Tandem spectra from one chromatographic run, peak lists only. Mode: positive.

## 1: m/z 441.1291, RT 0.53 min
S [30-100%]: 327.154 347.188 385.162 385.195 441.132 | M [10-30%]: 133.086 297.142 323.133 325.142 325.201 327.078 327.088 327.121 327.198 347.121 385.299 | W [0-10%]: 119.087 153.067 174.990 205.093 285.164 297.115 298.208 303.115 323.164 325.116 325.243 327.255 330.250 347.100 368.264 385.110 385.122

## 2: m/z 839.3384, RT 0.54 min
S [30-100%]: 425.136 453.167 | M [10-30%]: 839.343

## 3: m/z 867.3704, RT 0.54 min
S [30-100%]: 453.167 867.372 | M [10-30%]: 454.058 454.395 454.722 454.882 | W [0-10%]: 451.730 454.253 455.064

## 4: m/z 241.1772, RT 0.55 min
S [30-100%]: 163.074 | M [10-30%]: 98.976 140.002 158.012 239.132 241.175 | W [0-10%]: 116.983 131.088 135.077 139.116 163.111 163.143 177.004 195.017 195.052 204.095 209.154 223.130 239.161 239.182 239.200

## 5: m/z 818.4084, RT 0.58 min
S [30-100%]: 415.213 432.239 453.169 455.170 | M [10-30%]: 119.085 387.180 404.207 818.408 | W [0-10%]: 281.136 551.322

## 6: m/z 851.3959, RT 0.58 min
S [30-100%]: 415.213 437.194 851.400

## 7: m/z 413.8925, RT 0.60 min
S [30-100%]: 397.201 | M [10-30%]: 119.086 133.065 247.080 | W [0-10%]: 143.071 155.012 199.112 247.131 397.107 397.294

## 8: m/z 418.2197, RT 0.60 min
S [30-100%]: 119.086 120.089 397.196 418.217 | M [10-30%]: 121.091 135.080 247.081 397.256 | W [0-10%]: 133.063 136.084 145.118 397.300 414.204 414.242

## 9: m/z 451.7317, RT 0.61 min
S [30-100%]: 416.213 418.217 | M [10-30%]: 435.170 435.245 | W [0-10%]: 119.085 120.087 135.079 136.083 229.001 282.139 284.148 417.224

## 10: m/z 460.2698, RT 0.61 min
S [30-100%]: 119.085 416.211 418.216 460.263 | M [10-30%]: 135.078 415.207 435.168 435.248 443.204 | W [0-10%]: 229.003 281.140 282.139 283.144

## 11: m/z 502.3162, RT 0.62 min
S [30-100%]: 88.112 473.265 502.316 | M [10-30%]: 488.300

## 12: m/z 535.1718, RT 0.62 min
S [30-100%]: 453.168 502.316 516.330 | M [10-30%]: 473.266 | W [0-10%]: 535.165

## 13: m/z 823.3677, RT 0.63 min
S [30-100%]: 437.194 453.168 502.315 516.333 | M [10-30%]: 473.267 | W [0-10%]: 409.163 535.160

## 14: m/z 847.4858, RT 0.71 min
S [30-100%]: 415.211 416.216 432.238 433.243 | M [10-30%]: 119.085 | W [0-10%]: 120.088 135.080 281.139 282.142 453.169

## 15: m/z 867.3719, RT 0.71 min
S [30-100%]: 453.168 867.375 | M [10-30%]: 454.059 454.396 454.723 454.883 455.065 | W [0-10%]: 451.731 454.254

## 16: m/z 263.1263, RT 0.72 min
S [30-100%]: 119.086 133.068 135.079 | M [10-30%]: 57.040 95.046 132.134 133.078 | W [0-10%]: 69.033 83.047 117.073 129.055 162.008 179.048

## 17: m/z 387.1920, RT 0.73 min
S [30-100%]: 175.015 331.131 387.194 | M [10-30%]: 275.069 370.185 | W [0-10%]: 133.065 231.078 281.140 314.125

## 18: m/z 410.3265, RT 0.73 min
S [30-100%]: 175.015 331.132 387.193 | M [10-30%]: 275.068 357.279 | W [0-10%]: 231.082 314.126 370.190 410.326

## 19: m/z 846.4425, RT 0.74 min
S [30-100%]: 415.212 432.239 846.445 | M [10-30%]: 119.086 281.139 | W [0-10%]: 135.081

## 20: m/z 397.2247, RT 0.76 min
S [30-100%]: 119.085 | M [10-30%]: 133.065

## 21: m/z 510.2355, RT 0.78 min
S [30-100%]: 473.265 493.210 | M [10-30%]: 451.164 | W [0-10%]: 331.132 387.193 395.102 433.152 510.236

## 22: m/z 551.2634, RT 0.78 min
S [30-100%]: 451.163 453.165 473.264 493.206 551.264 | M [10-30%]: 331.130 395.102 491.122 510.240 | W [0-10%]: 136.940 377.091 387.191 433.154

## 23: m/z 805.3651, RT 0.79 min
S [30-100%]: 230.246 437.192 | M [10-30%]: 644.453 805.366 | W [0-10%]: 391.171 453.166

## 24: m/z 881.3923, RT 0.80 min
S [30-100%]: 437.192 467.182 | M [10-30%]: 453.166 805.368 881.387 | W [0-10%]: 230.247 391.170 644.451

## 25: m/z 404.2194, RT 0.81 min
S [30-100%]: 313.121 331.130 369.184 387.194 | M [10-30%]: 175.015 | W [0-10%]: 257.056 275.069 304.301 386.211 404.220

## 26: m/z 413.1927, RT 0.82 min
S [30-100%]: 331.132 387.193 | M [10-30%]: 133.064 175.015 313.121 369.183 | W [0-10%]: 263.128 275.069 279.119 386.212 404.222 413.197

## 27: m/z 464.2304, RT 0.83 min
S [30-100%]: 437.195 455.169 | M [10-30%]: 447.206 | W [0-10%]: 455.254

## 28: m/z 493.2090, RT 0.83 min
S [30-100%]: 447.207 455.169 | M [10-30%]: 437.194 493.212 | W [0-10%]: 165.030 353.187 391.141 451.165 455.260

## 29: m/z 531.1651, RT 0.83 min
S [30-100%]: 437.191 447.207 455.168 531.170 | M [10-30%]: 451.164 493.211 | W [0-10%]: 331.132 353.188 377.095 395.103 433.153 489.114

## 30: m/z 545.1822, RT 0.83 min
S [30-100%]: 447.209 455.166 489.122 531.171 545.181 | M [10-30%]: 437.196 451.163 493.214 | W [0-10%]: 331.124 353.190 395.102 425.146 455.256 531.306

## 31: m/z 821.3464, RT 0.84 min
S [30-100%]: 407.183 437.195 453.168 | M [10-30%]: 455.168 489.120 531.167 545.181 | W [0-10%]: 447.205

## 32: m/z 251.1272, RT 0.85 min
S [30-100%]: 133.065 149.024 | M [10-30%]: 135.116 | W [0-10%]: 59.052 121.030 177.053 191.179 251.126

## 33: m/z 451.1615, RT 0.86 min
S [30-100%]: 435.158 451.162 | M [10-30%]: 290.268 313.120 395.102 418.220 | W [0-10%]: 331.132 369.185

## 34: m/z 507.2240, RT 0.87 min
S [30-100%]: 453.168 | M [10-30%]: 484.309 501.298 | W [0-10%]: 451.165

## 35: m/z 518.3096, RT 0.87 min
S [30-100%]: 453.167 | M [10-30%]: 119.086 415.213 451.165 501.288 518.314 | W [0-10%]: 135.080 484.301 484.323

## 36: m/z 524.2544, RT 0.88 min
S [30-100%]: 449.150 451.165 | M [10-30%]: 393.088 395.102 524.253 | W [0-10%]: 331.131 377.093 387.193 433.154 453.164 507.225

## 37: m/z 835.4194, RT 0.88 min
S [30-100%]: 451.164 | M [10-30%]: 331.130 387.194 395.101 421.212 437.193 449.149 524.256 | W [0-10%]: 377.091 393.087 433.153 507.228

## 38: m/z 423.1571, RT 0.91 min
S [30-100%]: 397.202 423.158 | M [10-30%]: 119.084 263.128 414.229 | W [0-10%]: 133.065 135.081 251.126 350.101 385.200 406.164

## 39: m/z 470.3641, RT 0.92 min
S [30-100%]: 423.160 439.200 470.368 | M [10-30%]: 261.112 397.200 453.341 | W [0-10%]: 74.097 133.086 263.128 327.202 414.226

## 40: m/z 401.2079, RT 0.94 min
S [30-100%]: 365.136 | M [10-30%]: 59.063 401.207

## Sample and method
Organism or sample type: Mus musculus
This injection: method: QTOF positive mode; material: retinal tissue; time: 1 year old; sex: female
Dataset: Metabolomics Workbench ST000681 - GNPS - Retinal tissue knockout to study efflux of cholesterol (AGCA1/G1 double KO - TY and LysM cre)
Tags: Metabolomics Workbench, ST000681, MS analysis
